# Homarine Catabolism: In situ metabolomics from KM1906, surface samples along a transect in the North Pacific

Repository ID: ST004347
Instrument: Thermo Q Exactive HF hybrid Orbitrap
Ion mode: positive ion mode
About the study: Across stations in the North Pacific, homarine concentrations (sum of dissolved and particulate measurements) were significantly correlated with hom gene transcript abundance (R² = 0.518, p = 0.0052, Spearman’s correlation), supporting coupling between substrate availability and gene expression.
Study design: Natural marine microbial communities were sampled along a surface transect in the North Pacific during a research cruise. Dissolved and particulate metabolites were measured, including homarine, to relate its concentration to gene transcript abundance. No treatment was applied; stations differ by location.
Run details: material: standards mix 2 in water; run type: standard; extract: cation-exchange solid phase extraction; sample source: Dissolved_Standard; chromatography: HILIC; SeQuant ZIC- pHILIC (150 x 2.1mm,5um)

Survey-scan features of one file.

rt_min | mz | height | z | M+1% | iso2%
7.68 | 178.073 | 5.7e4 | - | - | -
7.68 | 172.097 | 5.6e4 | - | - | -
7.68 | 141.066 | 3.7e4 | - | - | -
7.68 | 243.207 | 2.9e4 | - | - | -
7.68 | 164.136 | 2.9e4 | - | - | -
7.68 | 447.348 | 2.7e4 | - | - | -
7.68 | 294.155 | 2.5e4 | - | - | -
7.70 | 119.036 | 7.3e4 | - | - | -
7.70 | 140.986 | 3.8e4 | - | - | -
7.70 | 163.148 | 3.3e4 | - | - | -
7.70 | 394.976 | 3.3e4 | - | - | -
7.70 | 193.134 | 3.0e4 | - | - | -
7.70 | 151.112 | 2.8e4 | - | - | -
7.70 | 187.060 | 2.6e4 | - | - | -
7.72 | 119.086 | 2.9e4 | - | - | -
7.73 | 316.123 | 7.6e4 | - | - | -
7.73 | 400.888 | 3.5e4 | - | - | -
7.73 | 186.953 | 3.1e4 | - | - | -
7.73 | 164.092 | 3.0e4 | - | - | -
7.73 | 121.029 | 2.4e4 | - | - | -
7.75 | 537.169 | 1.1e5 | - | - | -
7.75 | 330.141 | 1.0e5 | - | - | -
7.75 | 110.035 | 9.9e4 | - | - | -
7.75 | 313.052 | 7.7e4 | - | - | -
7.75 | 279.090 | 6.4e4 | - | - | -
7.75 | 218.045 | 5.7e4 | - | - | -
7.75 | 131.082 | 4.4e4 | - | - | -
7.75 | 123.965 | 4.0e4 | - | - | -
7.75 | 229.073 | 3.7e4 | - | - | -
7.75 | 81.071 | 3.4e4 | - | - | -
7.75 | 246.243 | 3.1e4 | - | - | -
7.75 | 272.222 | 2.7e4 | - | - | -
7.75 | 113.060 | 2.7e4 | - | - | -
7.76 | 294.207 | 4.0e4 | - | - | -
7.76 | 153.128 | 3.3e4 | - | - | -
7.76 | 239.149 | 3.0e4 | - | - | -
7.78 | 159.028 | 5.7e4 | - | - | -
7.79 | 308.048 | 6.7e4 | - | - | -
7.79 | 139.477 | 6.2e4 | - | - | -
7.79 | 316.285 | 5.2e4 | - | - | -
7.79 | 205.086 | 5.0e4 | - | - | -
7.79 | 145.097 | 4.2e4 | - | - | -
7.79 | 127.075 | 3.9e4 | - | - | -
7.79 | 185.154 | 3.1e4 | - | - | -
7.79 | 399.251 | 3.1e4 | - | - | -
7.79 | 200.968 | 3.0e4 | - | - | -
7.79 | 150.113 | 2.9e4 | - | - | -
7.79 | 109.076 | 2.7e4 | - | - | -
7.81 | 234.186 | 5.4e4 | - | - | -
7.81 | 143.154 | 5.3e4 | - | - | -
7.81 | 197.154 | 4.3e4 | - | - | -
7.81 | 107.086 | 3.4e4 | - | - | -
7.81 | 173.081 | 2.9e4 | - | - | -
7.81 | 561.157 | 2.9e4 | - | - | -
7.82 | 96.056 | 6.4e4 | - | - | -
7.82 | 85.052 | 6.0e4 | - | - | -
7.82 | 243.997 | 5.4e4 | - | - | -
7.82 | 144.077 | 5.4e4 | - | - | -
7.82 | 244.118 | 4.4e4 | - | - | -
7.82 | 107.061 | 4.2e4 | - | - | -
7.82 | 181.122 | 4.2e4 | - | - | -
7.82 | 131.163 | 4.2e4 | - | - | -
7.82 | 112.980 | 4.2e4 | - | - | -
7.82 | 91.042 | 3.9e4 | - | - | -
7.82 | 575.125 | 3.0e4 | - | - | -
7.84 | 227.275 | 6.2e4 | - | - | -
7.84 | 141.051 | 5.5e4 | - | - | -
7.84 | 98.097 | 4.9e4 | - | - | -
7.84 | 195.122 | 3.7e4 | - | - | -
7.84 | 154.086 | 3.2e4 | - | - | -
7.85 | 306.101 | 1.8e5 | - | - | -
7.85 | 560.155 | 1.4e5 | - | - | -
7.85 | 168.028 | 6.8e4 | - | - | -
7.85 | 407.131 | 6.5e4 | - | - | -
7.85 | 219.048 | 5.6e4 | - | - | -
7.85 | 228.232 | 5.1e4 | - | - | -
7.85 | 180.982 | 3.8e4 | - | - | -
7.87 | 389.031 | 9.8e4 | - | - | -
7.87 | 139.477 | 8.0e4 | - | - | -
7.87 | 430.101 | 7.9e4 | - | - | -
7.87 | 360.181 | 7.9e4 | - | - | -
7.87 | 323.217 | 7.7e4 | - | - | -
7.87 | 270.085 | 4.6e4 | - | - | -
7.87 | 502.159 | 4.5e4 | - | - | -
7.87 | 117.103 | 3.8e4 | - | - | -
7.87 | 227.212 | 3.6e4 | - | - | -
7.88 | 187.060 | 4.2e4 | - | - | -
7.88 | 157.064 | 3.8e4 | - | - | -
7.88 | 101.108 | 3.7e4 | - | - | -
7.88 | 82.053 | 3.4e4 | - | - | -
7.90 | 97.040 | 1.5e5 | - | - | -
7.90 | 259.148 | 1.5e5 | - | - | -
7.90 | 185.096 | 1.2e5 | - | - | -
7.90 | 440.081 | 6.8e4 | - | - | -
7.90 | 345.014 | 4.9e4 | - | - | -
7.90 | 125.096 | 4.2e4 | - | - | -
7.90 | 132.965 | 3.4e4 | - | - | -
7.90 | 536.166 | 3.3e4 | - | - | -
7.90 | 206.103 | 2.6e4 | - | - | -
7.91 | 241.999 | 1.3e5 | - | - | -
7.91 | 177.994 | 5.7e4 | - | - | -
7.91 | 146.046 | 5.5e4 | - | - | -
7.91 | 354.052 | 5.3e4 | - | - | -
7.91 | 227.053 | 5.2e4 | - | - | -
7.91 | 87.056 | 5.2e4 | - | - | -
7.91 | 476.385 | 4.9e4 | - | - | -
7.91 | 384.359 | 4.7e4 | - | - | -
7.91 | 97.065 | 4.3e4 | - | - | -
7.91 | 158.081 | 4.3e4 | - | - | -
7.91 | 164.016 | 4.2e4 | - | - | -
7.91 | 225.074 | 4.0e4 | - | - | -
7.93 | 141.139 | 5.4e4 | - | - | -
7.93 | 217.028 | 5.3e4 | - | - | -
7.93 | 278.081 | 4.1e4 | - | - | -
7.93 | 294.207 | 3.3e4 | - | - | -
7.94 | 301.050 | 9.4e4 | - | - | -
7.94 | 462.063 | 4.5e4 | - | - | -
7.96 | 279.068 | 1.3e5 | - | - | -
7.96 | 180.160 | 7.0e4 | - | - | -
7.96 | 141.038 | 6.1e4 | - | - | -
7.96 | 141.051 | 5.5e4 | - | - | -
7.96 | 187.072 | 5.3e4 | - | - | -
7.96 | 227.184 | 5.3e4 | - | - | -
7.96 | 142.042 | 4.6e4 | - | - | -
7.96 | 203.046 | 4.1e4 | - | - | -
7.96 | 297.050 | 4.0e4 | - | - | -
7.96 | 273.127 | 2.9e4 | - | - | -
7.97 | 182.054 | 1.6e5 | - | - | -
7.97 | 141.057 | 1.4e5 | - | - | -
7.97 | 60.058 | 7.4e4 | - | - | -
7.97 | 223.994 | 5.5e4 | - | - | -
7.97 | 243.101 | 5.3e4 | - | - | -
7.97 | 235.100 | 4.6e4 | - | - | -
7.97 | 139.112 | 4.3e4 | - | - | -
7.97 | 213.094 | 3.9e4 | - | - | -
7.99 | 138.625 | 9.4e4 | - | - | -
7.99 | 139.477 | 7.8e4 | - | - | -
7.99 | 512.175 | 7.4e4 | - | - | -
7.99 | 323.032 | 6.7e4 | - | - | -
7.99 | 228.232 | 4.6e4 | - | - | -
7.99 | 292.015 | 4.3e4 | - | - | -
7.99 | 173.081 | 3.7e4 | - | - | -
7.99 | 245.194 | 3.6e4 | - | - | -
8.00 | 237.911 | 1.1e5 | - | - | -
8.00 | 181.064 | 8.5e4 | - | - | -
8.00 | 243.997 | 6.0e4 | - | - | -
8.00 | 477.163 | 5.8e4 | - | - | -
8.00 | 315.301 | 5.4e4 | - | - | -
8.00 | 123.117 | 4.4e4 | - | - | -
8.00 | 165.991 | 4.3e4 | - | - | -
8.00 | 66.035 | 4.2e4 | - | - | -
8.00 | 140.107 | 3.8e4 | - | - | -
8.00 | 109.076 | 2.6e4 | - | - | -
8.01 | 94.049 | 9.3e4 | - | - | -
8.01 | 188.958 | 7.8e4 | - | - | -
8.01 | 534.156 | 6.3e4 | - | - | -
8.01 | 236.074 | 4.7e4 | - | - | -
8.01 | 388.212 | 4.2e4 | - | - | -
8.01 | 164.136 | 3.2e4 | - | - | -
8.01 | 243.207 | 2.8e4 | - | - | -
8.03 | 250.051 | 5.4e4 | - | - | -
8.03 | 205.130 | 5.4e4 | - | - | -
8.03 | 299.258 | 5.1e4 | - | - | -
8.03 | 288.253 | 4.1e4 | - | - | -
8.03 | 208.170 | 3.7e4 | - | - | -
8.03 | 188.128 | 3.7e4 | - | - | -
8.03 | 427.087 | 3.6e4 | - | - | -
8.03 | 225.028 | 3.0e4 | - | - | -
8.05 | 99.056 | 1.7e5 | - | - | -
8.05 | 140.143 | 5.8e4 | - | - | -
8.05 | 234.185 | 4.7e4 | - | - | -
8.05 | 226.108 | 4.7e4 | - | - | -
8.05 | 125.082 | 4.5e4 | - | - | -
8.05 | 182.191 | 3.0e4 | - | - | -
8.06 | 493.188 | 5.4e4 | - | - | -
8.06 | 324.077 | 4.8e4 | - | - | -
8.06 | 241.216 | 3.3e4 | - | - | -
8.06 | 304.249 | 3.1e4 | - | - | -
8.06 | 131.162 | 2.7e4 | - | - | -
8.08 | 100.040 | 7.0e4 | - | - | -
8.08 | 419.316 | 5.1e4 | - | - | -
8.08 | 162.009 | 4.2e4 | - | - | -
8.08 | 187.144 | 3.8e4 | - | - | -
8.08 | 382.130 | 3.3e4 | - | - | -
8.08 | 316.285 | 3.2e4 | - | - | -
8.08 | 142.098 | 2.6e4 | - | - | -
8.09 | 257.153 | 5.6e4 | - | - | -
8.09 | 67.042 | 5.5e4 | - | - | -
8.09 | 405.106 | 4.9e4 | - | - | -
8.09 | 312.041 | 3.3e4 | - | - | -
8.11 | 350.145 | 8.2e4 | - | - | -
8.11 | 322.114 | 6.5e4 | - | - | -
8.11 | 141.091 | 3.8e4 | - | - | -
8.11 | 193.159 | 3.7e4 | - | - | -
8.11 | 239.128 | 3.1e4 | - | - | -
8.11 | 181.159 | 2.8e4 | - | - | -
8.12 | 383.124 | 8.9e4 | - | - | -
8.12 | 384.403 | 3.6e4 | - | - | -
8.12 | 166.086 | 3.4e4 | - | - | -
8.12 | 269.248 | 3.4e4 | - | - | -
